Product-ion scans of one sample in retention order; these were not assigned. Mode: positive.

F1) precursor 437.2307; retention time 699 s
(437.236;100); (184.894;11); (320.866;6); (435.188;5); (265.960;4); (170.093;4); (345.962;4); (423.141;4); (215.271;4); (214.265;4)

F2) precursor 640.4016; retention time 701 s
(640.408;100); (336.750;20); (226.949;20); (284.270;17); (637.311;16); (437.174;15); (136.110;15); (637.404;15); (228.959;14); (311.290;14)

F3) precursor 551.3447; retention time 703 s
(508.546;100); (482.270;26); (481.261;24); (226.961;23); (548.345;20); (509.565;19); (549.386;18); (122.097;17); (116.055;15); (376.341;14)

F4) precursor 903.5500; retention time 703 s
(226.952;100); (362.927;29); (294.932;28); (702.861;28); (430.915;27); (634.875;25); (498.905;24); (575.295;24); (265.963;23); (243.945;19)

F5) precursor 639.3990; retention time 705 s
(639.408;100); (226.950;13); (569.306;12); (430.916;7); (637.392;6); (336.921;5); (283.276;5); (469.930;5); (279.305;5); (496.773;5)

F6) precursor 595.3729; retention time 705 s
(525.294;100); (526.294;56); (226.950;54); (392.992;39); (362.925;36); (430.915;36); (465.524;34); (482.539;34); (227.962;33); (593.361;32)

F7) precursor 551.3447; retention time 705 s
(508.546;100); (122.097;37); (509.553;32); (481.262;30); (548.357;25); (482.255;19); (130.156;17); (232.139;17); (542.975;15); (226.946;14)

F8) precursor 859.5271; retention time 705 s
(226.950;100); (362.929;55); (441.303;48); (270.982;45); (158.964;43); (634.862;39); (857.675;36); (203.069;32); (634.899;32); (857.504;28)

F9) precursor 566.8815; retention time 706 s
(362.925;100); (226.952;88); (430.916;35); (158.965;25); (294.937;23); (565.359;23); (363.936;12); (232.105;11); (431.922;11); (432.969;11)

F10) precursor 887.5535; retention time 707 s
(887.565;100); (885.551;65); (226.951;28); (487.253;13); (828.546;13); (401.942;12); (826.528;12); (827.554;11); (522.603;11); (391.920;10)

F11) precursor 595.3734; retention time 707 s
(226.949;100); (526.290;86); (539.588;63); (362.931;54); (207.066;54); (510.272;54); (525.290;53); (592.015;50); (158.969;49); (145.022;48)

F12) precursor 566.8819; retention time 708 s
(226.952;100); (362.927;99); (430.913;55); (294.938;43); (158.964;33); (498.899;20); (265.963;19); (565.342;14); (295.948;12); (431.911;12)

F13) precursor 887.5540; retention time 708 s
(887.562;100); (885.552;70); (226.953;38); (494.571;14); (430.912;11); (294.932;10); (362.927;10); (593.279;9); (819.441;8); (826.527;8)

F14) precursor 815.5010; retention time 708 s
(815.511;100); (226.951;34); (362.923;24); (275.044;12); (388.837;12); (813.446;12); (401.261;11); (652.868;11); (214.113;10); (553.895;10)

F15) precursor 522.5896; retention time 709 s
(522.596;100); (270.316;3); (520.583;2); (330.840;2); (520.817;1); (490.317;1); (520.340;1); (271.321;1); (184.891;1); (388.847;1)

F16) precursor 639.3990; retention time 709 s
(639.407;100); (569.314;21); (226.949;19); (503.329;11); (637.529;10); (362.922;10); (637.092;9); (554.367;9); (213.017;9); (199.095;8)

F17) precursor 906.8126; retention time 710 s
(226.953;100); (770.844;51); (362.926;48); (494.567;45); (903.561;37); (634.873;36); (904.567;27); (566.885;23); (430.910;21); (838.835;20)

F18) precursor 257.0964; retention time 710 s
(257.099;100); (231.114;9); (95.049;7); (227.130;7); (239.147;6); (222.114;6); (240.160;6); (255.119;6); (181.161;5); (213.008;5)

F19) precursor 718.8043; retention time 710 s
(718.810;100); (226.952;37); (715.437;26); (716.491;19); (716.795;16); (498.896;16); (583.884;14); (158.964;14); (362.928;13); (716.437;13)

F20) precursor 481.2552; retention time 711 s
(481.258;100); (441.297;20); (209.034;7); (442.308;7); (479.473;5); (349.181;5); (222.105;4); (395.134;4); (449.368;4); (462.486;4)

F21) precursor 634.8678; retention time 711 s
(226.950;100); (362.926;94); (430.912;59); (158.962;57); (498.896;21); (265.956;18); (632.121;16); (631.263;13); (633.109;13); (631.109;13)

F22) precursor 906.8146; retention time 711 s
(226.950;100); (903.563;44); (904.559;32); (575.268;27); (702.861;23); (362.924;20); (430.915;19); (158.962;19); (634.883;19); (498.899;18)

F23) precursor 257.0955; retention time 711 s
(257.098;100); (165.165;8); (213.008;7); (156.096;7); (165.071;7); (190.013;6); (120.985;6); (252.800;6)

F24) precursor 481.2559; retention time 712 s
(481.261;100); (441.298;17); (442.302;10); (254.286;8); (313.125;6); (479.285;5); (259.087;4); (357.894;4); (463.507;4); (479.163;4)

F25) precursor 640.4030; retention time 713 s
(640.406;100); (638.213;42); (226.952;39); (569.314;37); (284.271;29); (52.051;26); (638.345;26); (231.056;25); (266.970;25); (401.950;25)

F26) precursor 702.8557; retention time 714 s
(430.910;100); (226.952;95); (362.926;43); (158.964;26); (498.902;23); (566.883;21); (227.950;14); (700.779;14); (634.865;12); (680.762;10)

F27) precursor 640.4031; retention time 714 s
(640.409;100); (569.309;34); (638.214;32); (430.912;29); (280.278;24); (200.955;22); (268.304;22); (330.260;22); (507.155;21); (637.537;20)

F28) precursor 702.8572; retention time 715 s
(430.915;100); (226.952;62); (362.928;40); (566.890;22); (498.900;20); (158.963;17); (431.915;15); (363.930;9); (634.875;7); (292.871;7)

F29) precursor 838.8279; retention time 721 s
(226.952;100); (702.866;62); (566.889;60); (362.925;40); (430.913;35); (158.964;29); (634.876;29); (771.484;14); (772.502;12); (838.835;12)

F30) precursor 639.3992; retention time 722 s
(639.408;100); (569.313;14); (226.954;11); (158.963;8); (283.265;8); (637.365;7); (362.928;7); (122.098;7); (553.560;7); (498.900;7)

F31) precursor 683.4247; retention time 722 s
(613.336;100); (226.952;91); (267.008;70); (651.072;70); (256.983;63); (681.458;63); (215.088;62); (430.914;61); (66.940;58); (209.165;58)

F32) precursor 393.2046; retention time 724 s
(226.953;100); (193.007;64); (158.964;45); (346.938;36); (391.111;33); (391.195;33); (201.202;32); (120.983;31); (325.101;28); (129.991;26)

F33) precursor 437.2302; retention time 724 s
(233.095;100); (435.213;98); (232.981;93); (421.419;90); (315.152;88); (184.887;84); (329.233;79); (374.288;74); (376.223;74); (251.044;72)

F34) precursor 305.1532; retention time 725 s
(303.109;100); (303.138;85); (130.088;35); (185.800;28); (133.071;25); (234.985;25); (262.104;22)

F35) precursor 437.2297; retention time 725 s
(437.234;100); (434.285;9); (320.867;7); (435.198;7); (130.988;6); (214.257;6); (199.164;5); (323.070;5); (435.291;5); (435.246;5)

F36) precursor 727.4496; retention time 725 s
(226.949;100); (119.084;65); (106.880;63); (682.468;61); (681.465;58); (725.448;57); (198.987;49); (285.000;49); (456.824;49); (685.434;49)

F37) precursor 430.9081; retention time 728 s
(226.971;100); (158.977;23); (429.197;17); (227.978;12); (429.283;9); (294.963;8); (197.999;7); (90.983;7); (133.091;7); (397.263;6)

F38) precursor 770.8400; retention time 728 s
(226.970;100); (158.975;47); (430.948;32); (362.958;32); (498.942;28); (566.938;27); (634.927;23); (227.967;12); (636.919;10); (701.467;10)

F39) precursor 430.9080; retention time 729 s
(226.952;100); (429.315;22); (158.964;21); (429.176;9); (227.954;8); (318.874;7); (261.141;7); (177.127;7); (165.086;6); (300.966;5)

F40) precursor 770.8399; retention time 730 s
(226.951;100); (158.965;65); (498.902;53); (430.912;36); (362.928;18); (566.889;17); (431.916;16); (702.852;15); (364.926;12); (294.934;12)

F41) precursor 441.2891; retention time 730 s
(441.294;100); (438.240;17); (439.507;13); (245.066;10); (305.146;8); (185.081;8); (304.980;8); (437.237;8); (371.143;8); (371.154;8)

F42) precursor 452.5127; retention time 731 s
(452.518;100); (450.315;8); (385.191;7); (416.249;5); (449.277;5); (228.277;5); (413.186;5); (386.975;5); (191.104;4); (317.926;4)

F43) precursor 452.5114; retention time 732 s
(419.247;100); (247.023;60); (336.985;60); (367.165;59); (316.194;56); (229.270;49); (413.262;49); (229.949;48); (277.051;48); (107.966;46)

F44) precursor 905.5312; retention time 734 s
(226.953;100); (634.887;44); (903.560;36); (362.927;28); (577.245;27); (498.904;26); (158.963;24); (770.853;23); (227.958;21); (517.233;21)

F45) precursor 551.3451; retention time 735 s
(551.353;100); (481.260;30); (482.265;21); (548.607;11); (503.253;10); (549.338;9); (226.953;9); (549.472;8); (549.618;7); (425.213;7)

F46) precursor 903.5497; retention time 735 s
(226.951;100); (362.928;30); (634.879;27); (158.965;25); (294.940;21); (702.870;21); (770.848;18); (498.900;18); (430.918;15); (771.857;13)

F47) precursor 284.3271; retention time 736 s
(284.331;100); (63.919;7); (259.756;6); (147.999;6); (171.116;6); (122.093;6); (268.303;6); (210.996;5); (174.863;5); (239.019;5)

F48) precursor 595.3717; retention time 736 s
(595.380;100); (555.450;27); (362.923;24); (226.951;23); (553.453;21); (526.282;13); (525.289;12); (554.458;8); (174.082;7); (430.915;7)

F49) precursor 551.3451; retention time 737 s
(481.259;100); (465.254;50); (482.257;46); (549.355;41); (549.310;38); (108.076;34); (418.942;33); (299.364;33); (312.005;31); (430.913;31)

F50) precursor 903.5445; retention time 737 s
(226.952;100); (362.924;27); (770.846;26); (702.869;25); (498.905;19); (430.918;18); (606.283;15); (158.964;15); (566.887;14); (549.257;13)

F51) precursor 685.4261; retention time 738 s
(685.432;100); (683.432;45); (226.945;9); (430.101;6); (664.460;5); (683.357;5); (602.448;5); (397.091;4); (301.004;4); (614.345;4)

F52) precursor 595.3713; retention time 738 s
(595.376;100); (553.447;38); (226.951;16); (554.446;14); (158.962;11); (593.353;11); (526.290;9); (555.450;9); (525.285;8); (456.827;8)

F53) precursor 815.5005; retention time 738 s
(815.503;100); (150.127;46); (226.951;18); (158.964;12); (243.959;11); (494.562;10); (498.901;9); (430.913;9); (300.966;9); (134.096;8)

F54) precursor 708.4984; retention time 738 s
(495.265;100); (663.450;66); (664.456;40); (706.524;39); (705.514;34); (496.266;28); (551.325;24); (552.329;20); (226.951;16); (607.394;15)

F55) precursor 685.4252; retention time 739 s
(683.433;100); (429.087;14); (226.949;12); (665.460;11); (362.928;11); (430.913;11); (158.986;8); (265.966;8); (664.449;7); (430.087;7)

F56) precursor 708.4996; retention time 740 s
(495.267;100); (663.453;70); (551.329;60); (496.271;49); (439.204;35); (607.388;28); (552.331;26); (664.460;26); (705.511;25); (706.513;19)

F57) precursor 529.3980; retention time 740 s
(226.950;100); (526.293;72); (527.289;38); (362.929;36); (158.972;34); (521.300;28); (433.255;23); (284.822;23); (526.583;22); (527.347;21)

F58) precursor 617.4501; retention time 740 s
(614.347;100); (558.520;88); (451.221;84); (615.571;76); (615.441;68); (362.932;67); (215.897;63); (615.679;62); (136.044;61); (158.966;60)

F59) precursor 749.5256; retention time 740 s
(709.378;100); (749.536;81); (746.846;47); (710.385;41); (685.438;41); (711.387;34); (712.380;22); (226.947;16); (495.270;15); (664.444;14)

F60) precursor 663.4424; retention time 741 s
(661.486;100); (495.267;88); (439.203;57); (496.269;37); (607.388;26); (440.214;26); (551.329;22); (362.924;20); (430.913;20); (383.138;19)

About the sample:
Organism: Cyanobacteria
Mass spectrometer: maXis
Preparation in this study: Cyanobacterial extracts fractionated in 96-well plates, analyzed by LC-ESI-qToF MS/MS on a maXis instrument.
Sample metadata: method: LC-ESI-qToF MS/MS, maXis
Data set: Cyanobacteria
